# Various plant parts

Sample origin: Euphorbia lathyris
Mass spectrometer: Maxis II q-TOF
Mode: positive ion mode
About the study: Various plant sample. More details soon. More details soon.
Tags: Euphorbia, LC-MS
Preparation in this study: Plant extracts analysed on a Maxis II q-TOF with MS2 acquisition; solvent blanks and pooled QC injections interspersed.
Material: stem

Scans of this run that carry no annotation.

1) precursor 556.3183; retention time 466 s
- Major (over 25%): 267.1726,295.1672,313.1774
- Moderate (5 to 25%): 107.0487,149.0948,227.1044,237.1263,249.1614,253.1201,277.1566,285.1831,296.1696,337.1768,355.1867

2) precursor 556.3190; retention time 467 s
- Major (over 25%): 267.1721,295.1673,313.1776
- Moderate (5 to 25%): 107.0490,149.0953,227.1049,249.1621,253.1187,277.1560,285.1827,296.1700,314.1831,337.1773,355.1884

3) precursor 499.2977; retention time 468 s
- Major (over 25%): 295.1674,313.1778,499.3031
- Moderate (5 to 25%): 151.1110,207.1147,211.1104,225.1250,251.1404,267.1714,277.1559,285.1839,296.1714,297.1808,314.1824

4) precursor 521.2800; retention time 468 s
- Major (over 25%): 353.1703,521.2855
- Moderate (5 to 25%): 313.1765,354.1732
- Minor (up to 5%): 295.1704,335.1621,353.2144,445.2605

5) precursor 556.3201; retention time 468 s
- Major (over 25%): 267.1727,295.1670,313.1772
- Moderate (5 to 25%): 107.0480,149.0947,175.0740,225.1241,227.1053,249.1615,277.1568,285.1810,296.1709,337.1772,355.1888

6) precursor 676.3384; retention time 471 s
- Major (over 25%): 265.1553,293.1504,311.1620,493.2194
- Moderate (5 to 25%): 105.0324,227.1051,275.1403,283.1662,294.1549,312.1635,353.1711,371.1812,415.1880,494.2230

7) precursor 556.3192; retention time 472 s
- Major (over 25%): 267.1712,295.1667,313.1768
- Moderate (5 to 25%): 107.0479,149.0945,225.1239,249.1613,253.1201,268.1759,277.1557,285.1823,296.1696,337.1758,355.1875

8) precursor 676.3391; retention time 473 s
- Major (over 25%): 105.0327,265.1570,283.1655,293.1516,311.1616,493.2201
- Moderate (5 to 25%): 107.0474,227.1041,247.1477,275.1415,294.1533,312.1663,353.1725,371.1831

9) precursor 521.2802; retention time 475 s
- Major (over 25%): 353.1704,521.2846
- Moderate (5 to 25%): 295.1671,313.1792,354.1732
- Minor (up to 5%): 133.0636,175.1084,251.1419,267.1736,285.1806,314.1822,335.1590,336.1589,445.2599

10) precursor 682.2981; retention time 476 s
- Major (over 25%): 515.2026,682.3048
- Moderate (5 to 25%): 293.1493,333.1420,393.1626,516.2060
- Minor (up to 5%): 107.0482,173.0956,276.1459,294.1522,311.1641,394.1657,455.1769,517.2064

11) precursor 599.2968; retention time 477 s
- Major (over 25%): 107.0485,149.0941,265.1573,283.1667,293.1515,311.1621
- Moderate (5 to 25%): 105.0327,195.1149,237.1599,247.1489,275.1404,294.1537,312.1651,313.1758

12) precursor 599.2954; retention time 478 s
- Major (over 25%): 107.0487,149.0945,265.1559,293.1521,311.1613
- Moderate (5 to 25%): 105.0333,195.1147,223.1103,227.1052,247.1473,283.1685,294.1540,312.1652,313.1763

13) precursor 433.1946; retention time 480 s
- Major (over 25%): 311.1619,433.1996
- Moderate (5 to 25%): 105.0336,233.1352,265.1566,275.1392,293.1505,312.1652
- Minor (up to 5%): 119.0860,223.1109,247.1480,251.1391,283.1635,415.2076

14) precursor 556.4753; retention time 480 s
- Major (over 25%): 295.1682,313.1768,556.4817
- Moderate (5 to 25%): 107.0486,149.0949,249.1624,267.1721,268.1772,277.1564,285.1832,296.1705,314.1783,337.1781,355.1868

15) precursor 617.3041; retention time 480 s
- Major (over 25%): 265.1567,293.1513,311.1627
- Moderate (5 to 25%): 107.0488,149.0944,151.1101,161.0951,237.1623,247.1459,275.1412,283.1670,294.1545,312.1658,329.1733

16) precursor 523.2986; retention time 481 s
- Major (over 25%): 295.1673,313.1781,353.1713,521.2869,523.3032
- Moderate (5 to 25%): 133.0642,175.1112,225.1257,267.1732,277.1567,285.1834,296.1693,314.1812,354.1726

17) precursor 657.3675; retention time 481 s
- Major (over 25%): 293.1522,311.1620,325.1594,337.1642,354.1736,355.1685
- Moderate (5 to 25%): 149.0981,189.0880,232.1044,247.1478,265.1621,324.1611,336.1601,657.3727

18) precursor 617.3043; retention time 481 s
- Major (over 25%): 265.1568,293.1520,311.1627
- Moderate (5 to 25%): 107.0485,149.0949,151.1102,237.1611,247.1464,275.1404,283.1672,294.1543,312.1659,329.1712,433.1996

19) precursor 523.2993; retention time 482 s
- Major (over 25%): 295.1680,313.1774,314.1802,523.3026
- Moderate (5 to 25%): 133.0633,175.1090,249.1621,251.1411,267.1732,277.1566,285.1820,331.1879,353.1714,521.2876

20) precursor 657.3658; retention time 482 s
- Major (over 25%): 293.1537,311.1587,325.1598,354.1730,355.1696
- Moderate (5 to 25%): 157.0976,265.1574,309.1671,337.1583,353.1636,477.2032,643.3063,655.2577,657.3737

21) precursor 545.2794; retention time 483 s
- Major (over 25%): 353.1712,354.1719
- Moderate (5 to 25%): 335.1593,355.1786
- Minor (up to 5%): 87.0493,215.1073,358.1903,371.1817

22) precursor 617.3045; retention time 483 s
- Major (over 25%): 265.1568,293.1518,311.1624
- Moderate (5 to 25%): 107.0482,149.0948,151.1102,247.1464,251.1407,275.1413,283.1674,294.1544,312.1655,329.1728,433.1990

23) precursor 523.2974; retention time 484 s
- Major (over 25%): 295.1659,313.1780,523.3035
- Moderate (5 to 25%): 133.0645,175.1104,193.0866,225.1248,251.1399,267.1731,277.1567,285.1842,296.1723,314.1824,331.1863

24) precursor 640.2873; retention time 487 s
- Major (over 25%): 351.1552,473.1917,474.1941,640.2937
- Moderate (5 to 25%): 293.1519,311.1641,333.1442,352.1584,455.1788
- Minor (up to 5%): 265.1549,312.1627,353.1638,456.1884,475.1941

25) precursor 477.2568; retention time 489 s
- Major (over 25%): 107.0470,149.0933,293.1533,311.1625
- Moderate (5 to 25%): 251.1405,265.1573,267.1781,275.1443,283.1643,294.1599,312.1696,313.1725,423.3593,459.2552

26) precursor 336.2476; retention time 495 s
- Major (over 25%): 336.2514
- Moderate (5 to 25%): 224.1251
- Minor (up to 5%): 225.1301,321.2202

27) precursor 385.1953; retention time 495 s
- Major (over 25%): 265.1528,293.1519,311.1618,312.1681
- Moderate (5 to 25%): 109.0996,145.0519,205.0849,233.1293,237.1624,247.1467,251.1388,275.1395,283.1729,385.1990

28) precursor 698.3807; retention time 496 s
- Major (over 25%): 88.0760,311.1613
- Moderate (5 to 25%): 107.0494,149.0936,265.1575,293.1522,294.1541,312.1647
- Minor (up to 5%): 89.0780,247.1425,275.1461,283.1651,385.2003,551.3027

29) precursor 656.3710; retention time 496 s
- Major (over 25%): 265.1549,293.1506,311.1608
- Moderate (5 to 25%): 107.0491,149.0951,227.1042,247.1457,275.1419,283.1664,294.1533,312.1659,353.1688,371.1826,473.2498

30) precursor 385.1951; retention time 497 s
- Major (over 25%): 293.1488,311.1627
- Moderate (5 to 25%): 135.0813,161.0968,175.1117,232.1155,233.1342,247.1449,251.1397,265.1562,275.1422,283.1649,294.1591,312.1631

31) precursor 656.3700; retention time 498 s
- Major (over 25%): 265.1570,293.1516,311.1622
- Moderate (5 to 25%): 107.0486,149.0954,227.1039,247.1454,275.1395,283.1675,294.1543,312.1653,353.1717,371.1829,473.2522

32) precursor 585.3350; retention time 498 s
- Major (over 25%): 151.1106,265.1572,293.1524,311.1611
- Moderate (5 to 25%): 195.1169,247.1465,267.1682,275.1440,283.1682,295.1649,296.1676,312.1667,329.1708,399.2150

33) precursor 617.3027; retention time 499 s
- Major (over 25%): 107.0488,149.0952,265.1562,293.1524,311.1624,312.1656
- Moderate (5 to 25%): 223.1083,247.1453,251.1429,266.1594,275.1406,283.1655,294.1555,329.1703

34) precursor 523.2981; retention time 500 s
- Major (over 25%): 313.1779,523.3026
- Moderate (5 to 25%): 133.0637,175.1109,225.1252,267.1721,295.1672,314.1817,331.1891
- Minor (up to 5%): 193.0893,211.1087,251.1418,277.1519,296.1703

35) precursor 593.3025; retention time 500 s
- Major (over 25%): 107.0484,149.0947,265.1562,283.1661,293.1540,311.1634,353.1733
- Moderate (5 to 25%): 223.1118,237.1625,247.1433,266.1605,275.1389,294.1585,354.1791

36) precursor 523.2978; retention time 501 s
- Major (over 25%): 313.1776,523.3024
- Moderate (5 to 25%): 133.0638,175.1108,251.1383,267.1707,285.1798,295.1661,296.1694,314.1821,331.1893
- Minor (up to 5%): 107.0470,207.1131,277.1546

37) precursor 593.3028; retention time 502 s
- Major (over 25%): 107.0488,149.0934,247.1453,265.1555,283.1648,293.1507,353.1718
- Moderate (5 to 25%): 237.1251,237.1629,275.1416,311.1604,339.1910,354.1756,367.1885

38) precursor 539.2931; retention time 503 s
- Major (over 25%): 313.1776
- Moderate (5 to 25%): 107.0485,149.0947,251.1414,267.1714,277.1562,295.1665,296.1717,314.1812,539.2977
- Minor (up to 5%): 225.1272,249.1617,253.1198,355.1873

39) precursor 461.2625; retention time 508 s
- Major (over 25%): 107.0489,149.0950
- Moderate (5 to 25%): 108.0514,121.0999,150.0982,461.2657
- Minor (up to 5%): 79.0549,295.1666

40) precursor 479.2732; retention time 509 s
- Major (over 25%): 149.0949,267.1716,295.1672,313.1777
- Moderate (5 to 25%): 107.0484,237.1256,253.1207,255.1354,277.1561,283.1668,285.1830,296.1702,314.1806,461.2680

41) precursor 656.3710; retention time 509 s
- Major (over 25%): 265.1572,293.1516,311.1620
- Moderate (5 to 25%): 107.0481,227.1046,247.1475,275.1396,283.1672,294.1546,312.1654,353.1717,371.1817,395.2178,473.2505

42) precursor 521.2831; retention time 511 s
- Major (over 25%): 107.0486,149.0949,267.1724,295.1673,461.2660
- Moderate (5 to 25%): 150.0979,171.1148,249.1605,251.1416,268.1760,277.1553,296.1695,313.1763,443.2538

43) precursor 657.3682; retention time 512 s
- Major (over 25%): 265.1554,293.1518,311.1619,353.1723
- Moderate (5 to 25%): 107.0485,149.0952,227.1047,247.1462,275.1405,283.1666,294.1553,312.1666,371.1813,473.2481

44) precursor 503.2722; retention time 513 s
- Major (over 25%): 107.0477,149.0945,277.1561,295.1654,443.2541,503.2748
- Moderate (5 to 25%): 121.0987,150.0971,249.1622,296.1675,321.1472,347.1624,355.1864,444.2583

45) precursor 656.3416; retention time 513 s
- Major (over 25%): 149.0937,265.1564,293.1506,294.1536,311.1613,353.1707
- Moderate (5 to 25%): 107.0485,247.1463,275.1407,283.1679,312.1649,354.1750,371.1824,473.2509

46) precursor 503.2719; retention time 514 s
- Major (over 25%): 107.0489,149.0948,277.1566,443.2546
- Moderate (5 to 25%): 108.0521,121.0999,150.0994,249.1585,278.1598,295.1689,321.1455,347.1618,415.2614,444.2557

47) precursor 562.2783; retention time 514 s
- Major (over 25%): 335.1586,395.1806,396.1826,562.2828
- Moderate (5 to 25%): 315.1823,316.1898,336.1611,501.2572,502.2635
- Minor (up to 5%): 201.0501,307.1641,313.1777,314.1808,397.1889

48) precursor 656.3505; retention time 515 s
- Major (over 25%): 107.0487,149.0952,265.1563,293.1503,311.1601,353.1710
- Moderate (5 to 25%): 118.0852,227.1049,275.1414,283.1706,294.1559,312.1637,371.1802,473.2528

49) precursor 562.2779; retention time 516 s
- Major (over 25%): 335.1588,395.1800,562.2816
- Moderate (5 to 25%): 314.1793,315.1832,316.1877,336.1632,396.1847,397.1889,501.2607
- Minor (up to 5%): 307.1678,313.1786,317.1835,502.2606

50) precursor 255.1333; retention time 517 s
- Major (over 25%): 227.1420,237.1254,255.1347
- Moderate (5 to 25%): 123.0798,159.0760,209.1293,211.1427,213.1262,238.1279
- Minor (up to 5%): 210.1345,219.1200,222.1126,227.1753,228.1451

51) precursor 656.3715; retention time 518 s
- Major (over 25%): 265.1566,293.1512,311.1602
- Moderate (5 to 25%): 118.0854,149.0952,227.1045,237.1653,275.1389,283.1659,294.1540,312.1649,353.1724,371.1815,473.2473

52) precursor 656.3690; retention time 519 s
- Major (over 25%): 265.1559,293.1504,311.1610
- Moderate (5 to 25%): 149.0942,227.1042,247.1476,266.1596,275.1418,283.1670,294.1553,312.1646,353.1715,371.1815,473.2472

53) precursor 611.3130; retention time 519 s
- Major (over 25%): 107.0486,149.0938,265.1553,293.1509,311.1608
- Moderate (5 to 25%): 195.1139,227.1038,247.1465,251.1399,275.1405,283.1627,294.1504,312.1654,353.1714

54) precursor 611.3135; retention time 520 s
- Major (over 25%): 149.0943,293.1505,311.1616
- Moderate (5 to 25%): 107.0484,195.1139,227.1058,237.1638,247.1454,251.1388,265.1575,275.1409,283.1664,294.1541,312.1649

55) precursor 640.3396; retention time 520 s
- Major (over 25%): 175.1093,293.1518,311.1622
- Moderate (5 to 25%): 102.0912,107.0491,133.0642,247.1481,251.1389,265.1558,275.1416,283.1682,294.1540,312.1639,371.1834

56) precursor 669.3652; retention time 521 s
- Major (over 25%): 130.1566,151.1088,293.1481,311.1624,313.1741,473.1939,669.3712
- Moderate (5 to 25%): 131.1247,161.0950,227.1065,237.1599,312.1675,353.1658,667.3165

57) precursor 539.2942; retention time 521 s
- Major (over 25%): 295.1675,313.1786,539.2989
- Moderate (5 to 25%): 107.0480,149.0950,251.1409,267.1723,277.1565,296.1696,314.1812,355.1881
- Minor (up to 5%): 207.1159,225.1261,249.1613

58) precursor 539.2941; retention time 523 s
- Major (over 25%): 295.1681,313.1789,539.2997
- Moderate (5 to 25%): 107.0483,149.0951,225.1257,251.1412,267.1726,277.1582,296.1698,314.1817,355.1895
- Minor (up to 5%): 207.1156,253.1204

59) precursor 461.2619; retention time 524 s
- Major (over 25%): 107.0485,149.0953
- Moderate (5 to 25%): 150.0984,461.2663
- Minor (up to 5%): 108.0531,121.1008,295.1687,459.3038

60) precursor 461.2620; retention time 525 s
- Major (over 25%): 107.0482,149.0950
- Moderate (5 to 25%): 150.0983,461.2682
- Minor (up to 5%): 108.0521,121.1009,295.1687

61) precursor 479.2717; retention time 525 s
- Major (over 25%): 149.0949,267.1730,295.1673,313.1784,314.1815
- Moderate (5 to 25%): 107.0486,237.1262,253.1200,255.1359,277.1580,285.1831,296.1702,461.2690,479.2775

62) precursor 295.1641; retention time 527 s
- Major (over 25%): 267.1734,295.1678
- Moderate (5 to 25%): 159.0806,199.1081,211.1135,212.1127,225.1294,239.1083,249.1626,253.1211,268.1770,277.1578
- Minor (up to 5%): 207.1154,235.1123

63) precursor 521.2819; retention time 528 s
- Major (over 25%): 107.0492,149.0951,267.1720,295.1672
- Moderate (5 to 25%): 150.0982,171.1160,268.1771,296.1707,313.1771,443.2570,461.2649,462.2707
- Minor (up to 5%): 277.1575,327.1949

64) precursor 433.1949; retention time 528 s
- Major (over 25%): 311.1621,433.1994
- Moderate (5 to 25%): 105.0330,247.1475,251.1427,265.1576,275.1423,293.1519,311.1985,312.1611,415.2084
- Minor (up to 5%): 233.1309,283.1689,294.1595

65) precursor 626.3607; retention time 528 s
- Major (over 25%): 88.0755,311.1624,313.1768
- Moderate (5 to 25%): 107.0477,133.0630,149.0950,265.1567,267.1721,293.1515,295.1660,312.1664,314.1818,355.1651
- Minor (up to 5%): 275.1407

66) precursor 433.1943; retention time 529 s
- Major (over 25%): 311.1637,433.2000
- Moderate (5 to 25%): 105.0330,119.0850,247.1462,251.1396,265.1563,275.1429,283.1721,293.1520,312.1680
- Minor (up to 5%): 233.1320,237.1632,415.2050

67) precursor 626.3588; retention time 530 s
- Major (over 25%): 88.0761,311.1611,313.1776
- Moderate (5 to 25%): 89.0796,107.0499,133.0641,149.0945,265.1597,267.1700,275.1421,293.1515,295.1694,314.1814,355.1761

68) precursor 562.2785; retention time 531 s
- Major (over 25%): 335.1588,395.1812,396.1844,562.2838
- Moderate (5 to 25%): 336.1632,397.1888,501.2593
- Minor (up to 5%): 189.0876,201.0503,307.1645,313.1818,502.2600

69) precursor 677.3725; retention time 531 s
- Major (over 25%): 105.0337,265.1586,293.1524,294.1549,311.1618,371.1795
- Moderate (5 to 25%): 227.1021,247.1427,251.1050,283.1674,312.1685,353.1729,415.1996,493.2180

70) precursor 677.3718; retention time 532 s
- Major (over 25%): 265.1567,293.1519,311.1621,312.1640,371.1836,493.2185
- Moderate (5 to 25%): 105.0329,241.1178,247.1438,275.1422,283.1660,294.1587,353.1754,677.3793

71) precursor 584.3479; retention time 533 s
- Major (over 25%): 267.1719,295.1673,313.1785,314.1803
- Moderate (5 to 25%): 107.0491,177.1267,211.1107,225.1262,227.1048,239.1763,253.1225,268.1764,277.1568,296.1706

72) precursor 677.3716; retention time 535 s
- Major (over 25%): 105.0331,265.1586,293.1526,311.1632
- Moderate (5 to 25%): 149.0958,227.1053,275.1407,283.1679,294.1529,312.1674,353.1765,371.1825,415.1911,493.2203

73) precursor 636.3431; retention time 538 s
- Major (over 25%): 265.1567,293.1508,311.1620,393.1679,407.1819,467.2025,468.2034
- Moderate (5 to 25%): 151.1117,247.1463,275.1425,283.1666,312.1678,329.1730,433.1963

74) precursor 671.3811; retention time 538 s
- Major (over 25%): 133.0628,197.0881,227.1048,265.1555,267.1337,267.1565,293.1533,294.1483,311.1624,312.1674,313.1776,328.1602,420.2293,609.2540

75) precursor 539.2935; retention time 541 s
- Major (over 25%): 295.1677,313.1776
- Moderate (5 to 25%): 107.0492,149.0947,251.1432,267.1727,277.1586,296.1690,314.1813,355.1881,539.2986
- Minor (up to 5%): 225.1254,297.1808,315.1874

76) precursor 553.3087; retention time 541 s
- Major (over 25%): 151.1100,293.1526,295.1649,311.1614,313.1777
- Moderate (5 to 25%): 161.0953,227.1042,247.1459,265.1555,267.1731,312.1640,343.1897,385.1988,553.3151

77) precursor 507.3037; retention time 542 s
- Major (over 25%): 177.1266,267.1733,295.1678,313.1788
- Moderate (5 to 25%): 107.0481,178.1298,253.1199,255.1354,277.1566,285.1831,296.1707,314.1787,489.2974,507.3083

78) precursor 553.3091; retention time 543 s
- Major (over 25%): 151.1110,265.1582,293.1517,311.1615,313.1783,385.2010
- Moderate (5 to 25%): 227.1082,267.1353,275.1425,283.1666,294.1528,295.1662,312.1632,343.1874

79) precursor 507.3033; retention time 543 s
- Major (over 25%): 177.1258,267.1726,295.1678,313.1783
- Moderate (5 to 25%): 107.0492,178.1298,255.1351,277.1579,283.1685,285.1834,296.1702,314.1800,489.2972,507.3092

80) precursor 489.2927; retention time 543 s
- Major (over 25%): 177.1263
- Moderate (5 to 25%): 107.0484,178.1291,295.1676,489.2975
- Minor (up to 5%): 83.0861,471.2896

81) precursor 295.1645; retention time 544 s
- Major (over 25%): 295.1669
- Moderate (5 to 25%): 211.1078,225.1254,227.1061,235.1100,239.1069,249.1634,253.1240,267.1750,268.1750,277.1584
- Minor (up to 5%): 183.1178,195.1153,201.0896

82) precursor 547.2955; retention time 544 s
- Major (over 25%): 353.1700,547.3021
- Moderate (5 to 25%): 335.1609,354.1743
- Minor (up to 5%): 107.0478,117.0896,137.1048,166.1293,175.1312,177.1238,233.1745,295.1684,355.1811

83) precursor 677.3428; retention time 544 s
- Major (over 25%): 107.0483,149.0951,265.1564,293.1510,311.1628
- Moderate (5 to 25%): 105.0329,247.1462,275.1411,283.1674,294.1555,312.1648,353.1721,415.1908,433.1987

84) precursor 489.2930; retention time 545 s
- Major (over 25%): 177.1264
- Moderate (5 to 25%): 107.0487,178.1290,295.1688,489.2977
- Minor (up to 5%): 83.0860,267.1713,471.2868

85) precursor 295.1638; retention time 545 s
- Major (over 25%): 161.0954,199.1080,211.1021,225.1339,225.1495,253.1226,267.1765,268.1771,277.1556
- Moderate (5 to 25%): 159.0764,171.1157,209.1316,226.1320,239.1419

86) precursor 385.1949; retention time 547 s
- Major (over 25%): 293.1541,311.1612,312.1652
- Moderate (5 to 25%): 107.0837,187.1155,195.1131,217.0851,247.1461,251.1388,265.1536,275.1401,283.1682,311.2006,385.2000

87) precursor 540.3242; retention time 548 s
- Major (over 25%): 279.1728,297.1831
- Moderate (5 to 25%): 107.0482,149.0947,195.1149,197.0936,209.1305,237.1260,251.1782,269.1878,280.1761,313.1776,523.3041
- Minor (up to 5%): 238.1299

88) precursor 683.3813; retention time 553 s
- Major (over 25%): 293.1546,311.1605,683.3884
- Moderate (5 to 25%): 135.0842,149.0964,160.1467,177.1287,251.1034,275.1418,283.1584,311.1358,312.1613,409.3813,425.2498

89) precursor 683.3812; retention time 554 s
- Major (over 25%): 683.3897
- Moderate (5 to 25%): 283.1692,293.1499,311.1631,312.1663,353.1698,547.3027
- Minor (up to 5%): 107.0498,177.1285,247.1420,263.1319,355.1684,549.2964,637.3000

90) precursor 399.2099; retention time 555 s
- Major (over 25%): 293.1527,311.1620
- Moderate (5 to 25%): 195.1181,233.1315,237.1584,247.1455,251.1397,265.1573,275.1392,283.1669,294.1559,312.1626
- Minor (up to 5%): 161.0952,223.1082

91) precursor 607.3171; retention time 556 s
- Major (over 25%): 107.0482,149.0941,265.1573,293.1513,353.1728
- Moderate (5 to 25%): 108.0533,237.1631,247.1449,266.1577,275.1418,283.1691,294.1548,311.1605,354.1772
